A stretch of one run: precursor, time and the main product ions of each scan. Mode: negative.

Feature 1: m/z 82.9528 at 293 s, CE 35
82.953 100
66.958 5

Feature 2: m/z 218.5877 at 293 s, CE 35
145.050 100
83.049 47
199.850 36
168.061 35
75.032 35
180.045 33
93.110 32

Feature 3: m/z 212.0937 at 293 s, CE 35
64.969 100
148.112 59
63.961 44
146.096 37
141.001 37
92.049 29
136.043 22
156.012 19
93.033 4
134.027 4

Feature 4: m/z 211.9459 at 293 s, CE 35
64.969 100
148.112 56
63.961 45
141.000 36
146.096 33
92.049 29
136.043 21
156.011 18
93.033 3
134.027 3

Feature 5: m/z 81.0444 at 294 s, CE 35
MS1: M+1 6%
81.045 100
65.013 19
64.018 6

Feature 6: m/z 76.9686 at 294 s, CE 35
76.969 100
59.966 3
59.984 2

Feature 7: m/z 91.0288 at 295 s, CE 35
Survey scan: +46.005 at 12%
91.029 100
74.990 38
50.002 21
59.966 7
75.961 6
64.018 5
59.013 2
55.050 2

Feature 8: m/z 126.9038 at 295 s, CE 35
126.904 100

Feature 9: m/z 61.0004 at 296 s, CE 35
60.992 100

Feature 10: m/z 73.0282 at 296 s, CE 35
73.028 100
50.948 1

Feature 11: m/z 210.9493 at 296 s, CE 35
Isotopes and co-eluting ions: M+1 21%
61.987 100
64.969 81
148.112 50
63.961 43
210.949 39
141.000 33
146.096 31
92.049 23
136.043 19
156.011 17

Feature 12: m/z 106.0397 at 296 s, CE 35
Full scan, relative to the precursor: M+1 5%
106.040 100
65.013 13
64.018 10
59.995 1
79.029 1

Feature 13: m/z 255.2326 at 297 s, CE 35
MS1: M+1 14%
255.233 100

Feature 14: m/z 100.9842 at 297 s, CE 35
56.995 100
60.992 45
74.992 19
84.950 18
61.987 15
57.966 12
58.029 12
52.000 10

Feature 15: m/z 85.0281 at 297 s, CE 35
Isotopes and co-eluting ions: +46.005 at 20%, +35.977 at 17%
85.028 100
68.955 86

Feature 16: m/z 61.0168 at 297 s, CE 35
60.992 100

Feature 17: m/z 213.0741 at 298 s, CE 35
213.078 100
64.969 20
149.115 11
63.961 9
147.100 8
142.004 5
141.001 3
92.049 3
93.053 3
136.043 2

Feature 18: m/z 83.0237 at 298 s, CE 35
83.024 100
66.958 22

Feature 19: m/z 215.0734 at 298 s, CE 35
215.074 100
66.965 22
149.115 14
65.957 11
147.100 8
144.000 4
93.053 4
142.996 4
138.039 3
159.011 3

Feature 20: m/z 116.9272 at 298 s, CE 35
116.927 100
99.924 20
73.028 2
90.008 1
57.033 1

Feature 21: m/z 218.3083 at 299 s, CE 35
126.904 100
145.050 48
85.028 43
93.918 32

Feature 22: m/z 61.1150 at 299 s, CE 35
60.992 100

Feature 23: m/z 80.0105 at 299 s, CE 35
61.969 100
63.961 91
77.055 90
75.985 81
56.889 79

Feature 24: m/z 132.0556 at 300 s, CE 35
132.056 100
91.029 93
67.029 52
105.045 32
77.013 15
65.013 14
93.000 9
81.045 8
116.958 7

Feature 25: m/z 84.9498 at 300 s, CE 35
84.950 100
68.955 5

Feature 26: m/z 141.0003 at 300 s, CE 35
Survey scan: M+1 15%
74.993 100
63.961 79
141.001 77
72.989 8
70.004 8
73.994 7

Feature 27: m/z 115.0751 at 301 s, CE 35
115.075 100
71.049 30
59.013 27
73.039 15
97.930 11
71.013 10
97.028 5
54.027 3

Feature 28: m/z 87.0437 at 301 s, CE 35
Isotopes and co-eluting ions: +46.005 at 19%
87.044 100
55.974 3
56.000 3
63.999 3
55.976 3

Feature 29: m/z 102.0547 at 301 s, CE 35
102.055 100
73.028 72
61.987 58
70.966 4
78.899 4

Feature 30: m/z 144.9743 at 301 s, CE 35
118.040 100
99.080 18
53.061 10
92.025 9
55.062 8

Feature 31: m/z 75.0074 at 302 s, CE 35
75.007 100
59.966 44
72.558 5
72.511 4
69.427 4
68.337 4
69.506 4
72.523 4
70.394 4
65.847 4

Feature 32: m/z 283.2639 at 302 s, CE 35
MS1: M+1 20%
283.264 100

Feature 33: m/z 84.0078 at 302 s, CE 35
57.033 100
50.984 54
55.070 42

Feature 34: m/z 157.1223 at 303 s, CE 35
93.053 100
157.122 82
92.049 46
90.970 22
130.040 12
79.980 10
78.972 8
65.013 4
74.992 4
115.029 3

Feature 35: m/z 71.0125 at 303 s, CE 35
71.013 100
53.002 2
53.473 2
64.402 1
69.370 1
57.204 1
63.848 1

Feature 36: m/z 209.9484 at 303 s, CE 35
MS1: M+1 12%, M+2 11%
61.987 100
209.948 50
141.001 4
156.012 4

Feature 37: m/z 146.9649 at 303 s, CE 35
61.987 100

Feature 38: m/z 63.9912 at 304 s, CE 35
63.991 100
63.961 1

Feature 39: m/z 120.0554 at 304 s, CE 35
120.056 100
61.987 22
79.029 6
79.053 5
85.902 5
65.046 5
92.047 5
104.071 4
91.073 4

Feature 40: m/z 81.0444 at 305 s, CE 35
81.045 100
65.013 17
64.018 5

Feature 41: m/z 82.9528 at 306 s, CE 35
82.953 100
66.958 5

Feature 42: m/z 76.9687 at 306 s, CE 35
76.969 100
59.966 3
59.984 2

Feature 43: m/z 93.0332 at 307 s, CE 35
93.033 100
74.990 21
73.010 4
76.969 3
65.013 3
75.961 3
59.966 2
65.038 2
65.997 2
53.957 1

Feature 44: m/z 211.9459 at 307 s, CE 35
64.969 100
148.112 61
63.961 45
141.001 38
146.096 37
92.049 28
136.043 24
156.011 19
93.033 3
134.027 3

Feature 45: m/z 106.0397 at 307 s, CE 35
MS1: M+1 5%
106.040 100
65.013 14
64.018 11
59.995 2
79.029 1

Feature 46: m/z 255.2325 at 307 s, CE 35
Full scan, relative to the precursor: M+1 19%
255.233 100

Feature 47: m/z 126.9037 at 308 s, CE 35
126.904 100

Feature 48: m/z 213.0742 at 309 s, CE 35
213.078 100
64.969 21
149.116 11
63.961 9
147.100 7
142.004 4
141.001 3
93.053 3
92.049 3
136.043 3

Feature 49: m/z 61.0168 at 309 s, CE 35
60.992 100

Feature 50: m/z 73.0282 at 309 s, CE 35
73.028 100
66.635 1

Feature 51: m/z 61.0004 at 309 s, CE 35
60.992 100

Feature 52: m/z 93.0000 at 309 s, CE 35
93.000 100
74.990 21
76.969 3
73.010 3
59.966 2
75.961 2
65.013 2
65.038 1
65.997 1
75.959 1

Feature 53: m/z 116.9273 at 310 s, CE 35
116.927 100
99.925 20
73.028 2
71.049 1
60.992 1
90.009 1
99.008 1

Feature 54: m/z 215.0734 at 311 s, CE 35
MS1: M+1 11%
215.074 100
66.965 20
149.115 12
65.957 10
147.100 8
144.000 5
93.053 4
142.996 3
92.049 3
144.008 3

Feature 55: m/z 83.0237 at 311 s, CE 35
83.024 100
66.958 29

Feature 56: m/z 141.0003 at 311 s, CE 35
74.993 100
141.000 70
63.961 65
80.081 8

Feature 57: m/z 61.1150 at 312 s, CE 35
60.992 100

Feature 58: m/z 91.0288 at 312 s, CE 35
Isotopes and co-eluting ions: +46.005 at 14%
91.029 100
74.990 51
50.002 21
59.966 9
59.013 6
75.961 6
64.018 4
69.950 3
60.093 3
75.939 3

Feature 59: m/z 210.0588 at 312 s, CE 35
61.987 100
210.059 7
141.000 5
156.011 5

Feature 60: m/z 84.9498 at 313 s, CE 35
84.950 100
68.955 5

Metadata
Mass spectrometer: Q Exactive
Run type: pooled QC
Method: HILIC negative mode DDA
This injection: material: Marine particulate matter; chromatography: HILIC; SeQuant ZIC- pHILIC (150 x 2.1mm,5um)
Dataset: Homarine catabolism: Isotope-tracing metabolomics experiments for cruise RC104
